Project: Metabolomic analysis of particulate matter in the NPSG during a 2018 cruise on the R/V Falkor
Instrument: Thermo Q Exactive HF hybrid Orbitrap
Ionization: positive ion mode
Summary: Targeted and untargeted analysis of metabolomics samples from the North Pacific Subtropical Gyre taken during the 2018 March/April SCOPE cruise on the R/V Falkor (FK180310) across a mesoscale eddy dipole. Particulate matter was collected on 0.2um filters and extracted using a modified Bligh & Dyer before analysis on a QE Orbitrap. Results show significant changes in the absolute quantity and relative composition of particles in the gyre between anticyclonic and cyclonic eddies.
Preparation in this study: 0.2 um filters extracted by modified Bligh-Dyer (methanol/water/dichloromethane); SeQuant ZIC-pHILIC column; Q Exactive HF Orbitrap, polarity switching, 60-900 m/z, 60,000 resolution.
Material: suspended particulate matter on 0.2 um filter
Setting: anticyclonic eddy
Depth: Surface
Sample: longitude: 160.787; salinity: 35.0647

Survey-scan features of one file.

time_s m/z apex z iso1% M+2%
345 125.082 2.4e5 - - -
345 243.123 2.2e5 - - -
345 241.143 2.1e5 - - -
345 302.160 1.4e5 - - -
345 374.217 1.3e5 - - -
345 346.186 1.3e5 - - -
345 350.181 1.2e5 - - -
345 332.170 1.1e5 - - -
345 341.196 1.1e5 - - -
345 432.259 1.1e5 - - -
345 176.139 1.1e5 - - -
345 315.180 1.1e5 - - -
345 462.270 7.9e4 - - -
345 62.073 7.7e4 - - -
345 140.068 7.6e4 - - -
345 182.154 6.9e4 - - -
345 141.054 5.5e4 - - -
346 119.086 2.1e5 - - -
346 436.254 1.8e5 - - -
346 269.138 1.7e5 - - -
346 352.197 1.7e5 - - -
346 257.138 1.6e5 - - -
346 126.105 1.5e5 - - -
346 329.157 1.5e5 - - -
346 434.238 1.2e5 - - -
346 251.128 1.0e5 - - -
346 112.084 8.9e4 - - -
346 251.164 8.8e4 - - -
346 258.170 8.6e4 - - -
346 149.133 8.4e4 - - -
346 329.196 8.2e4 - - -
346 331.175 7.8e4 - - -
346 228.131 6.8e4 - - -
347 410.239 1.3e5 - - -
347 379.215 7.8e4 - - -
347 184.097 7.1e4 - - -
348 98.069 1.0e5 - - -
348 476.286 7.7e4 - - -
348 295.190 7.3e4 - - -
348 130.050 6.2e4 - - -
